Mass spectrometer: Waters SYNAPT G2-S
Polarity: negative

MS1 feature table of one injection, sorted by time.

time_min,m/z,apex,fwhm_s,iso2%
2.81,252.938,2.7e2,9,-
2.81,210.950,2.3e2,7,-
2.83,388.912,3.2e2,50,-
2.83,686.813,3.0e2,36,-
2.83,214.913,2.5e2,20,-
2.83,261.846,2.5e2,20,-
2.83,556.879,2.1e2,11,-
2.85,227.884,3.0e2,24,-
2.85,170.944,2.2e2,19,-
2.87,434.917,5.6e2,32,-
2.87,428.899,4.8e2,6,-
2.87,238.870,3.6e2,26,-
2.87,326.903,3.3e2,35,-
2.87,680.801,2.8e2,19,-
2.87,430.833,2.5e2,9,-
2.87,176.960,2.5e2,46,-
2.87,254.907,2.3e2,10,-
2.87,526.862,2.2e2,17,-
2.87,316.888,2.2e2,12,-
2.87,149.908,2.1e2,32,-
2.87,536.881,2.1e2,16,-
2.88,398.902,4.2e2,45,-
2.88,502.895,4.1e2,9,-
2.88,320.925,2.4e2,20,-
2.90,466.888,4.6e2,26,-
2.90,182.954,2.8e2,11,-
2.90,434.920,2.6e2,8,-
2.90,566.808,2.5e2,17,-
2.90,376.906,2.2e2,21,-
2.90,578.868,2.1e2,30,-
2.92,306.921,4.0e2,9,-
2.92,379.854,3.6e2,19,-
2.92,722.824,3.1e2,15,-
2.92,216.944,3.1e2,40,-
2.92,241.884,2.8e2,8,-
2.92,360.974,2.3e2,41,-
2.92,150.938,2.3e2,68,-
2.92,232.916,2.0e2,7,-
2.92,116.929,2.0e2,33,-
2.93,528.824,3.0e2,5,-
2.93,324.860,2.3e2,7,-
2.93,322.915,2.2e2,12,-
2.93,323.220,2.1e2,5,-
2.93,790.816,2.0e2,9,-
2.96,246.920,2.6e2,24,-
2.98,456.901,6.2e2,6,-
3.00,494.914,2.0e2,13,-
3.01,290.949,5.2e2,10,-
3.01,534.875,5.1e2,15,-
3.01,618.827,3.5e2,15,-
3.01,323.854,2.6e2,29,-
3.01,276.947,2.5e2,7,-
3.01,420.904,2.1e2,20,-
3.03,297.900,2.7e2,22,-
3.03,812.800,2.4e2,8,-
3.05,722.834,3.9e2,18,-
3.05,376.910,2.9e2,6,-
3.05,597.778,2.7e2,25,-
3.07,416.895,2.3e2,24,-
3.08,292.926,8.4e2,85,-
3.08,102.957,4.6e2,18,-
3.08,399.835,3.5e2,9,-
3.08,864.819,2.2e2,15,-
3.08,461.963,2.1e2,22,-
3.10,148.900,4.2e2,7,-
3.10,240.929,4.1e2,15,-
3.10,602.862,2.7e2,36,-
3.10,548.840,1.9e2,11,-
3.12,521.911,3.7e2,12,-
3.12,290.891,2.3e2,14,-
3.15,308.890,4.3e2,7,-
3.15,372.902,3.7e2,5,-
3.15,465.845,3.4e2,60,-
3.15,258.917,2.3e2,24,-
3.15,570.889,2.1e2,39,-
3.16,151.923,4.2e2,57,-
3.18,592.872,5.7e2,19,-
3.18,447.842,2.7e2,18,-
3.18,216.944,2.2e2,20,-
3.20,244.882,5.4e2,27,-
3.20,322.909,4.4e2,12,-
3.20,279.856,3.7e2,55,-
3.20,243.947,3.6e2,19,-
3.20,534.870,3.2e2,17,-
3.20,290.887,3.2e2,4,-
3.20,210.904,2.5e2,14,-
3.20,420.905,2.5e2,13,-
3.20,241.884,2.3e2,11,-
3.20,754.795,2.0e2,9,-
3.21,654.842,5.5e2,18,-
3.21,262.853,2.7e2,13,-
3.21,644.851,2.0e2,32,-
3.23,330.914,5.6e2,12,-
3.23,228.894,3.4e2,26,-
3.23,465.850,2.4e2,10,-
3.23,344.875,2.2e2,10,-
3.25,157.012,5.0e2,7,-
3.25,226.877,4.1e2,28,-
3.25,341.865,4.0e2,47,-
3.25,616.821,3.0e2,11,-
3.25,376.904,2.9e2,30,-
3.25,197.043,2.4e2,16,-
3.25,129.056,2.0e2,4,-
3.27,440.888,5.3e2,50,-
3.27,171.012,2.7e2,5,-
3.27,664.834,2.3e2,19,-
3.28,435.856,4.3e2,13,-
3.28,256.910,4.2e2,14,-
3.28,724.870,3.7e2,42,-
3.28,526.870,2.3e2,9,-
3.28,358.934,2.3e2,12,-
3.28,536.881,2.0e2,37,-
3.30,392.884,5.0e2,21,-
3.30,722.833,3.6e2,11,-
3.30,602.828,3.3e2,25,-
3.30,670.811,3.1e2,30,-
3.30,647.756,2.3e2,18,-
3.30,287.888,2.0e2,34,-
3.30,237.871,2.0e2,27,-
3.33,426.920,3.2e2,9,-
3.33,290.884,2.3e2,6,-
3.33,162.956,2.1e2,13,-
3.35,244.886,5.0e2,8,-
3.35,254.905,2.4e2,10,-
3.36,168.989,8.0e2,41,-
3.36,306.918,6.6e2,28,-
3.36,489.799,3.9e2,25,-
3.36,286.844,2.7e2,34,-
3.36,458.883,2.7e2,17,-
3.38,167.033,8.6e2,5,-
3.38,235.020,7.1e2,5,-
3.38,290.887,4.1e2,10,-
3.38,87.009,2.6e2,9,-
3.40,428.901,3.0e2,7,-
3.40,460.837,2.3e2,33,-
3.40,324.862,2.0e2,22,-
3.41,366.930,7.6e2,38,-
3.41,656.883,6.8e2,43,-
3.41,254.926,4.0e2,19,-
3.41,322.862,3.0e2,7,-
3.41,252.937,2.3e2,30,-
3.41,558.885,2.2e2,8,-
3.43,178.933,6.7e2,22,-
3.43,379.921,3.8e2,27,-
3.43,589.900,2.5e2,15,-
3.43,664.799,2.5e2,12,-
3.43,806.782,2.4e2,14,-
3.43,245.894,2.2e2,6,-
3.45,586.856,9.8e2,200,-
3.45,322.903,4.8e2,16,-
3.45,476.837,3.2e2,5,-
3.45,284.269,2.2e2,8,-
3.45,416.894,2.0e2,10,-
3.47,322.908,5.1e2,8,-
3.47,618.831,2.7e2,18,-
3.47,234.871,2.6e2,56,-
3.47,213.964,2.1e2,46,-
3.47,182.955,2.0e2,13,-
3.48,482.854,2.7e2,17,-
3.48,536.844,2.3e2,10,-
3.48,602.833,2.3e2,7,-
3.48,408.852,2.1e2,23,-
3.51,592.873,6.2e2,66,-
3.51,692.839,2.2e2,7,-
3.51,320.924,2.1e2,17,-
3.51,650.766,2.0e2,8,-
3.53,374.905,4.0e2,19,-
3.53,507.811,4.0e2,13,-
3.53,686.817,2.5e2,14,-
3.53,230.956,2.0e2,17,-
3.55,466.888,4.1e2,31,-
3.55,326.903,2.9e2,54,-
3.55,533.834,2.5e2,39,-
3.55,678.796,2.0e2,9,-
3.56,430.839,4.6e2,18,-
3.56,566.812,2.6e2,51,-
3.56,241.885,2.5e2,60,-
3.58,281.248,4.3e2,30,-
3.58,158.978,3.0e2,10,-
3.58,447.841,2.8e2,17,-
3.58,324.897,2.7e2,45,-
3.58,322.856,2.5e2,10,-
3.58,530.863,2.0e2,6,-
3.60,385.937,3.5e2,17,-
3.60,390.892,3.3e2,31,-
3.60,488.894,2.8e2,46,-
3.60,146.939,2.5e2,8,-
3.60,526.868,2.2e2,33,-
3.60,300.904,1.9e2,9,-
3.62,434.915,4.9e2,6,-
3.62,460.871,4.0e2,28,-
3.62,508.875,3.9e2,11,-
3.62,292.892,2.0e2,16,-
3.63,279.855,3.0e2,41,-
3.63,284.929,2.7e2,10,-
3.63,196.922,2.6e2,14,-
3.63,245.894,2.4e2,8,-
3.63,358.936,2.0e2,13,-
3.63,384.877,2.0e2,7,-
3.65,262.926,4.2e2,20,-
